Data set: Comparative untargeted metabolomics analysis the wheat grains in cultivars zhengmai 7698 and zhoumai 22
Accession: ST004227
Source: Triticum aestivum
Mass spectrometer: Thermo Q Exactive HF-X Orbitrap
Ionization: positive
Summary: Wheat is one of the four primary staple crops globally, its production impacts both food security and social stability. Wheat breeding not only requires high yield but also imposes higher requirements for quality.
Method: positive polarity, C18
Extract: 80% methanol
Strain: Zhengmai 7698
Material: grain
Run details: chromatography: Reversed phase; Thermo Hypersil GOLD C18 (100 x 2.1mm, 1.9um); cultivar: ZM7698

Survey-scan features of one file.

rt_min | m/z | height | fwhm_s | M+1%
6.28 | 397.2353 | 5.2e6 | 7 | -
6.28 | 255.1567 | 5.1e6 | 5 | -
6.28 | 341.2685 | 4.8e6 | 8 | -
6.28 | 549.3018 | 4.7e6 | 7 | 29
6.28 | 469.3159 | 4.4e6 | 6 | -
6.28 | 371.2101 | 3.6e6 | 4 | -
6.29 | 305.1723 | 9.7e6 | 6 | 17
6.29 | 467.3000 | 5.7e6 | 10 | 31
6.29 | 166.1202 | 5.3e6 | 4 | -
6.29 | 413.2868 | 3.8e6 | 18 | -
6.29 | 306.2508 | 3.7e6 | 9 | -
6.30 | 266.1727 | 2.1e7 | 4 | 16
6.30 | 144.1383 | 2.0e7 | 4 | 9
6.30 | 149.0233 | 1.1e7 | 4 | -
6.30 | 409.2196 | 7.8e6 | 6 | 22
6.30 | 547.2856 | 7.5e6 | 7 | 34
6.30 | 181.0496 | 6.6e6 | 4 | -
6.30 | 233.1512 | 4.8e6 | 6 | -
6.30 | 226.1802 | 4.0e6 | 4 | -
6.30 | 287.1619 | 3.6e6 | 5 | -
6.31 | 163.0390 | 9.5e6 | 4 | -
6.31 | 411.2714 | 5.8e6 | 13 | -
6.31 | 377.2795 | 5.3e6 | 5 | 28
6.31 | 485.3100 | 4.8e6 | 9 | 26
6.31 | 193.1198 | 3.5e6 | 9 | -
6.32 | 221.1149 | 2.2e7 | 4 | 12
6.32 | 251.1254 | 1.6e7 | 4 | 14
6.32 | 345.1672 | 8.3e6 | 5 | -
6.32 | 385.2932 | 6.7e6 | 5 | 23
6.32 | 211.1304 | 6.2e6 | 5 | -
6.32 | 439.3141 | 4.2e6 | 4 | -
6.32 | 335.1828 | 3.8e6 | 9 | -
6.33 | 267.0967 | 2.7e7 | 4 | 14
6.33 | 250.1778 | 2.6e7 | 4 | 15
6.33 | 417.2733 | 1.2e7 | 2 | -
6.33 | 293.1060 | 1.0e7 | 4 | 16
6.33 | 181.1225 | 9.3e6 | 4 | -
6.33 | 307.0853 | 6.7e6 | 4 | -
6.33 | 325.1322 | 5.7e6 | 4 | -
6.33 | 423.3189 | 5.4e6 | 4 | 29
6.33 | 341.1357 | 4.3e6 | 4 | -
6.34 | 401.2769 | 1.9e7 | 3 | 24
6.34 | 228.1959 | 7.9e6 | 4 | -
6.34 | 375.2126 | 7.5e6 | 8 | 20
6.34 | 401.3373 | 5.5e6 | 4 | -
6.34 | 179.1041 | 3.5e6 | 3 | -
6.35 | 395.2906 | 8.7e6 | 5 | 26
6.35 | 447.2925 | 5.1e6 | 5 | -
6.35 | 369.1944 | 3.5e6 | 8 | -
6.36 | 329.1723 | 2.3e7 | 8 | 17
6.36 | 121.0649 | 2.1e7 | 2 | -
6.36 | 361.2847 | 1.6e7 | 4 | 22
6.36 | 301.0754 | 1.3e7 | 5 | 19
6.36 | 466.2291 | 8.5e6 | 5 | 21
6.36 | 421.3171 | 5.5e6 | 4 | -
6.36 | 403.2437 | 5.5e6 | 12 | -
6.36 | 273.1848 | 3.5e6 | 5 | -
6.37 | 408.2855 | 2.3e7 | 4 | 25
6.37 | 291.1952 | 2.0e7 | 5 | 26
6.37 | 414.2151 | 1.8e7 | 5 | 21
6.37 | 279.0933 | 1.4e7 | 5 | 20
6.37 | 332.1911 | 8.7e6 | 6 | -
6.37 | 213.1461 | 8.0e6 | 5 | -
6.37 | 460.2120 | 6.8e6 | 4 | -
6.37 | 289.1797 | 6.7e6 | 8 | -
6.38 | 229.0804 | 1.4e7 | 5 | 25
6.38 | 455.1550 | 9.9e6 | 5 | 40
6.38 | 223.6200 | 7.7e6 | 5 | 30
6.38 | 281.1019 | 6.1e6 | 5 | -
6.38 | 119.0493 | 5.0e6 | 5 | -
6.38 | 109.0651 | 4.4e6 | 7 | -
6.38 | 687.2480 | 4.3e6 | 3 | 53
6.38 | 382.2109 | 4.1e6 | 3 | -
6.38 | 222.0727 | 4.1e6 | 4 | -
6.38 | 313.1769 | 4.0e6 | 6 | -
6.38 | 245.0935 | 3.7e6 | 5 | -
6.38 | 400.6926 | 3.6e6 | 3 | -
6.39 | 121.0649 | 2.7e7 | 4 | 10
6.39 | 267.1227 | 2.5e7 | 5 | 18
6.39 | 406.1538 | 1.9e7 | 3 | 58
6.39 | 790.3790 | 1.6e7 | 4 | 43
6.39 | 477.1495 | 1.4e7 | 5 | 27
6.39 | 811.3086 | 1.2e7 | 6 | 52
6.39 | 493.1144 | 8.9e6 | 4 | 32
6.39 | 369.1697 | 7.6e6 | 5 | 24
6.39 | 489.2267 | 6.8e6 | 2 | -
6.39 | 487.1052 | 6.7e6 | 5 | 25
6.39 | 213.0674 | 5.9e6 | 4 | -
6.39 | 221.5890 | 5.4e6 | 6 | -
6.39 | 599.7414 | 3.7e6 | 2 | -
6.39 | 103.0546 | 3.4e6 | 5 | -
6.40 | 363.2506 | 2.1e7 | 9 | 21
6.40 | 451.2299 | 9.7e6 | 5 | 29
6.40 | 238.0856 | 9.0e6 | 5 | 28
6.40 | 398.2101 | 8.1e6 | 6 | -
6.40 | 611.3038 | 5.9e6 | 5 | 46
6.40 | 376.2309 | 3.6e6 | 5 | -
6.41 | 275.0889 | 1.0e7 | 4 | -
6.41 | 195.1019 | 7.3e6 | 4 | -
6.42 | 409.1359 | 2.1e7 | 6 | 33
